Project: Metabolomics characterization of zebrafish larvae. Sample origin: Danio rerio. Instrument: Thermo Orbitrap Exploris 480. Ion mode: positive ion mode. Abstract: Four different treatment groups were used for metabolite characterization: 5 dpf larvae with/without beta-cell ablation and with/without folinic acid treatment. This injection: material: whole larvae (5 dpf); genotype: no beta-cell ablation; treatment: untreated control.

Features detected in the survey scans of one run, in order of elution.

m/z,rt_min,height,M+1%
239.139,2.37,1.8e5,-
338.163,2.37,1.7e5,-
221.154,2.37,1.6e5,-
223.064,2.37,1.5e5,-
804.680,2.37,1.5e5,-
370.122,2.37,1.4e5,-
179.107,2.37,1.3e5,-
282.243,2.37,1.3e5,-
276.232,2.37,1.2e5,-
281.247,2.37,1.2e5,-
868.513,2.37,1.2e5,-
299.258,2.37,1.1e5,-
309.170,2.37,1.1e5,-
803.676,2.37,1.1e5,-
339.301,2.37,1.1e5,-
262.165,2.37,1.1e5,-
471.331,2.37,1.0e5,-
149.132,2.37,9.5e4,-
229.180,2.37,9.4e4,-
327.301,2.37,9.2e4,-
773.646,2.37,9.1e4,-
279.093,2.38,4.3e5,-
341.316,2.38,1.7e5,-
293.196,2.38,1.6e5,-
292.227,2.38,1.6e5,-
316.175,2.38,1.4e5,-
167.107,2.38,1.4e5,-
338.290,2.38,1.2e5,-
177.127,2.38,1.2e5,-
414.322,2.38,1.1e5,-
343.332,2.38,1.1e5,-
252.232,2.38,1.1e5,-
330.191,2.38,1.1e5,-
233.226,2.38,1.1e5,-
219.174,2.38,1.0e5,-
156.138,2.38,1.0e5,-
318.241,2.38,9.2e4,-
308.222,2.38,8.8e4,-
121.101,2.38,8.6e4,-
182.081,2.38,8.4e4,-
386.254,2.38,7.8e4,-
183.078,2.39,6.0e5,-
281.267,2.39,3.8e5,-
308.280,2.39,3.4e5,19
263.237,2.39,2.7e5,-
291.253,2.39,2.4e5,-
254.175,2.39,2.1e5,-
271.154,2.39,2.0e5,-
255.123,2.39,2.0e5,-
179.143,2.39,1.8e5,-
352.306,2.39,1.6e5,-
481.176,2.39,1.4e5,-
123.080,2.39,1.4e5,-
251.128,2.39,1.4e5,-
230.175,2.39,1.4e5,-
310.222,2.39,1.3e5,-
161.132,2.39,1.3e5,-
165.127,2.39,1.2e5,-
335.280,2.39,1.1e5,-
98.060,2.39,1.1e5,-
173.165,2.39,9.9e4,-
371.101,2.39,9.7e4,-
295.154,2.39,9.6e4,-
320.207,2.39,9.3e4,-
95.086,2.39,9.3e4,-
480.157,2.39,9.2e4,-
458.348,2.39,9.0e4,-
163.112,2.39,8.1e4,-
171.101,2.39,7.9e4,-
239.164,2.40,3.8e5,-
244.227,2.40,3.8e5,-
324.290,2.40,2.6e5,-
193.122,2.40,2.0e5,-
286.165,2.40,1.8e5,-
197.154,2.40,1.6e5,-
207.138,2.40,1.5e5,-
179.064,2.40,1.5e5,-
225.148,2.40,1.4e5,-
350.305,2.40,1.4e5,-
558.421,2.40,1.2e5,-
334.232,2.40,1.1e5,-
252.109,2.40,9.7e4,-
249.149,2.40,9.6e4,-
654.332,2.42,4.9e5,36
269.138,2.42,3.0e5,-
637.306,2.42,2.5e5,38
301.119,2.42,2.4e5,-
440.358,2.42,2.1e5,-
216.159,2.42,2.1e5,-
211.133,2.42,2.0e5,-
409.133,2.42,1.9e5,-
396.332,2.42,1.8e5,-
422.130,2.42,1.8e5,-
522.249,2.42,1.8e5,-
382.280,2.42,1.7e5,-
260.149,2.42,1.5e5,-
366.195,2.42,1.4e5,-
260.186,2.42,1.4e5,-
183.138,2.42,1.4e5,-
590.390,2.42,1.2e5,-
235.133,2.42,1.1e5,-
288.253,2.42,1.1e5,-
227.201,2.42,1.0e5,-
346.187,2.42,9.4e4,-
284.084,2.42,8.3e4,-
278.142,2.43,4.0e5,-
254.248,2.43,3.8e5,-
832.512,2.43,2.7e5,67
356.073,2.43,2.5e5,-
269.211,2.43,2.5e5,-
212.165,2.43,2.1e5,-
243.159,2.43,2.0e5,-
484.384,2.43,1.9e5,-
290.142,2.43,1.8e5,-
257.175,2.43,1.8e5,-
500.380,2.43,1.8e5,-
242.175,2.43,1.7e5,-
332.207,2.43,1.6e5,-
572.437,2.43,1.5e5,-
308.152,2.43,1.5e5,-
272.259,2.43,1.4e5,-
274.201,2.43,1.3e5,-
285.170,2.43,1.3e5,-
265.143,2.43,1.3e5,-
284.222,2.43,1.2e5,-
305.269,2.43,1.2e5,-
764.552,2.43,1.2e5,-
153.091,2.43,1.1e5,-
428.231,2.43,1.1e5,-
257.138,2.43,1.1e5,-
220.097,2.43,1.1e5,-
304.212,2.43,9.6e4,-
195.102,2.43,8.7e4,-
336.148,2.43,8.6e4,-
73.830,2.43,8.4e4,-
296.152,2.43,8.2e4,-
272.149,2.44,3.9e5,-
292.158,2.44,3.0e5,-
288.181,2.44,1.9e5,-
528.411,2.44,1.9e5,-
322.295,2.44,1.4e5,-
244.154,2.44,1.3e5,-
370.295,2.44,1.1e5,-
430.280,2.44,1.1e5,-
310.168,2.44,1.1e5,-
315.180,2.44,1.0e5,-
376.234,2.44,8.7e4,-
852.606,2.44,8.3e4,-
806.497,2.44,8.0e4,-
316.212,2.45,3.6e5,-
240.160,2.45,1.0e5,-
634.416,2.45,8.5e4,-
213.112,2.46,2.1e5,-
446.095,2.46,2.0e5,-
317.113,2.46,1.4e5,-
344.134,2.46,1.4e5,-
290.196,2.46,1.4e5,-
364.178,2.46,1.2e5,-
198.149,2.46,1.2e5,-
231.123,2.46,1.2e5,-
464.284,2.46,1.1e5,-
660.490,2.46,1.1e5,-
311.185,2.46,1.0e5,-
213.148,2.46,9.0e4,-
329.196,2.46,7.7e4,-
230.211,2.47,5.8e5,-
442.338,2.47,3.4e5,-
473.327,2.47,3.1e5,73
202.144,2.47,2.7e5,-
208.170,2.47,2.6e5,-
324.238,2.47,2.5e5,-
313.085,2.47,2.4e5,-
97.065,2.47,2.2e5,-
263.164,2.47,1.8e5,-
620.367,2.47,1.7e5,-
616.463,2.47,1.4e5,-
264.196,2.47,1.3e5,-
212.201,2.47,1.1e5,-
151.112,2.47,1.0e5,-
720.525,2.47,9.2e4,-
840.568,2.48,5.6e5,38
359.236,2.48,4.1e5,34
782.497,2.48,3.6e5,38
336.311,2.48,2.8e5,-
335.294,2.48,2.4e5,-
621.488,2.48,2.2e5,51
792.517,2.48,2.1e5,-
272.222,2.48,1.9e5,-
318.191,2.48,1.8e5,-
319.284,2.48,1.7e5,-
517.331,2.48,1.7e5,-
293.150,2.48,1.6e5,-
254.212,2.48,1.6e5,-
193.101,2.48,1.5e5,-
790.671,2.48,1.4e5,-
647.503,2.48,1.4e5,-
326.305,2.48,1.1e5,-
474.306,2.48,1.0e5,-
579.318,2.48,1.0e5,-
598.621,2.48,9.9e4,-
866.620,2.48,9.7e4,-
340.233,2.48,8.3e4,-
290.160,2.49,5.9e5,16
77.039,2.49,3.9e5,-
303.073,2.49,3.8e5,-
451.314,2.49,3.4e5,62
367.269,2.49,3.1e5,-
223.133,2.49,3.0e5,-
283.154,2.49,2.2e5,-
241.143,2.49,2.1e5,-
424.364,2.49,2.1e5,-
380.337,2.49,2.0e5,-
884.595,2.49,2.0e5,47
304.081,2.49,1.9e5,-
168.035,2.49,1.9e5,-
791.675,2.49,1.8e5,-
197.117,2.49,1.6e5,-
285.081,2.49,1.5e5,-
363.311,2.49,1.4e5,-
89.835,2.49,1.3e5,-
152.040,2.49,1.3e5,-
371.005,2.49,1.2e5,-
187.016,2.49,1.2e5,-
599.625,2.49,1.2e5,-
119.060,2.49,1.1e5,-
344.262,2.49,9.9e4,-
700.573,2.49,9.7e4,-
300.290,2.49,9.4e4,-
285.254,2.49,9.3e4,-
170.118,2.49,8.5e4,-
501.359,2.49,8.5e4,-
329.232,2.49,8.0e4,-
180.102,2.49,7.9e4,-
115.075,2.49,7.8e4,-
305.196,2.49,7.8e4,-
384.296,2.51,6.9e5,20
898.544,2.51,5.3e5,55
151.033,2.51,4.4e5,-
368.014,2.51,3.8e5,-
249.170,2.51,2.1e5,-
517.855,2.51,1.7e5,-
229.143,2.51,1.3e5,-
278.160,2.51,1.2e5,-
792.588,2.51,1.1e5,-
872.531,2.51,9.4e4,-
390.249,2.51,9.0e4,-
388.298,2.51,9.0e4,-
205.122,2.51,8.8e4,-
181.159,2.51,8.0e4,-
734.540,2.51,8.0e4,-
336.202,2.52,3.9e5,-
834.600,2.52,3.4e5,72
274.111,2.52,2.7e5,-
343.259,2.52,2.3e5,-
301.165,2.52,2.2e5,-
319.068,2.52,1.4e5,-
370.332,2.52,1.2e5,-
109.101,2.52,1.2e5,-
342.118,2.52,1.2e5,-
357.220,2.52,1.1e5,-
482.405,2.52,1.1e5,-
370.190,2.52,8.3e4,-
455.051,2.53,2.5e5,-
495.340,2.53,2.2e5,65
169.086,2.53,2.0e5,-
832.585,2.53,1.8e5,-
87.625,2.53,1.5e5,-
809.586,2.53,1.5e5,63
366.003,2.53,1.4e5,-
388.234,2.53,1.1e5,-
163.148,2.53,8.3e4,-
557.446,2.53,7.8e4,-
204.084,2.53,7.7e4,-
517.353,2.54,1.8e5,-
331.129,2.54,8.4e4,-
358.089,2.55,6.3e5,18
155.107,2.55,1.9e5,-
135.055,2.55,1.5e5,-
518.333,2.55,1.5e5,42
251.139,2.55,1.3e5,-
561.536,2.55,1.2e5,-
173.117,2.55,1.1e5,-
820.588,2.55,1.0e5,-
292.175,2.55,1.0e5,-
268.263,2.55,1.0e5,-
857.517,2.56,6.1e5,64
786.601,2.56,5.9e5,45
345.220,2.56,2.7e5,-
780.554,2.56,2.2e5,59
468.390,2.56,2.2e5,-
512.416,2.56,2.0e5,-
556.442,2.56,1.9e5,-
600.469,2.56,1.6e5,31
100.063,2.56,1.4e5,-
304.175,2.56,1.4e5,-
539.366,2.56,1.3e5,-
87.736,2.56,1.2e5,-
346.223,2.56,1.1e5,-
750.537,2.56,1.1e5,-
782.567,2.56,1.0e5,-
438.379,2.56,9.9e4,-
794.565,2.56,9.4e4,-
394.352,2.56,8.9e4,-
113.096,2.56,8.7e4,-
802.631,2.56,8.3e4,-
326.254,2.57,6.4e5,16
784.585,2.57,2.4e5,40
183.101,2.57,2.1e5,-
202.180,2.57,1.7e5,-
792.555,2.57,1.6e5,50
350.327,2.57,1.4e5,-
210.102,2.57,1.4e5,-
370.280,2.57,1.4e5,-
182.154,2.57,1.2e5,-
526.432,2.57,1.1e5,-
239.149,2.57,1.1e5,-
247.154,2.57,9.1e4,-
812.616,2.57,9.0e4,-
257.222,2.59,7.5e5,15
774.601,2.59,3.3e5,50
240.196,2.59,2.6e5,-
344.228,2.59,1.5e5,-
644.495,2.59,1.2e5,-
300.202,2.59,1.2e5,-
758.570,2.60,6.8e5,47
649.520,2.60,5.0e5,42
82.053,2.60,5.0e5,-
822.528,2.60,4.8e5,-
355.340,2.60,1.5e5,-
325.249,2.60,1.5e5,-
388.254,2.60,1.4e5,-
84.510,2.60,1.4e5,-
228.079,2.60,1.3e5,-
747.573,2.60,1.2e5,-
432.280,2.60,1.1e5,-
258.206,2.60,1.1e5,-
612.507,2.60,1.1e5,-
212.201,2.60,1.0e5,-
688.521,2.60,9.8e4,-
561.380,2.60,9.6e4,55
772.584,2.60,8.4e4,-
257.995,2.61,3.3e5,-
568.313,2.61,9.8e4,-
871.533,2.61,9.2e4,-
476.307,2.61,8.8e4,-
562.359,2.61,8.5e4,-
242.212,2.61,8.3e4,-
188.082,2.62,6.9e5,10
888.560,2.62,4.8e5,46
158.117,2.62,4.4e5,-
537.536,2.62,2.0e5,-
486.379,2.62,8.9e4,-
850.548,2.62,8.9e4,-
848.543,2.62,8.4e4,-
583.255,2.63,7.3e5,35
255.997,2.63,7.3e5,-
354.337,2.63,6.1e5,-
566.336,2.63,6.1e5,31
265.253,2.63,5.1e5,17
599.504,2.63,4.6e5,52
732.553,2.63,3.5e5,54
87.625,2.63,3.3e5,-
811.530,2.63,3.2e5,-
266.106,2.63,2.9e5,-
859.531,2.63,2.8e5,58
823.531,2.63,2.8e5,36
746.569,2.63,2.8e5,-
611.504,2.63,2.3e5,-
748.585,2.63,2.1e5,36
336.326,2.63,2.1e5,31
371.101,2.63,1.5e5,-
581.240,2.63,1.3e5,-
343.205,2.63,1.3e5,-
247.242,2.63,1.3e5,-
81.620,2.63,1.2e5,-
720.591,2.63,9.1e4,-
662.484,2.63,8.0e4,-
510.033,2.63,7.8e4,-
446.095,2.64,2.4e5,-
720.556,2.64,2.3e5,55
706.541,2.64,1.8e5,42
273.135,2.64,1.3e5,-
204.105,2.64,1.1e5,-
680.481,2.64,9.8e4,-
582.245,2.64,8.6e4,-
637.519,2.64,8.2e4,-
554.176,2.65,1.5e5,-
311.233,2.65,1.5e5,-
271.119,2.65,1.2e5,-
312.237,2.65,1.0e5,-
276.180,2.65,9.9e4,-
95.086,2.65,8.4e4,-
387.079,2.66,5.0e5,18
156.077,2.66,1.1e5,-
348.319,2.66,1.1e5,-
315.228,2.66,1.0e5,-
270.206,2.66,1.0e5,-
169.076,2.66,8.7e4,-
336.253,2.66,8.6e4,-
299.306,2.66,8.3e4,-
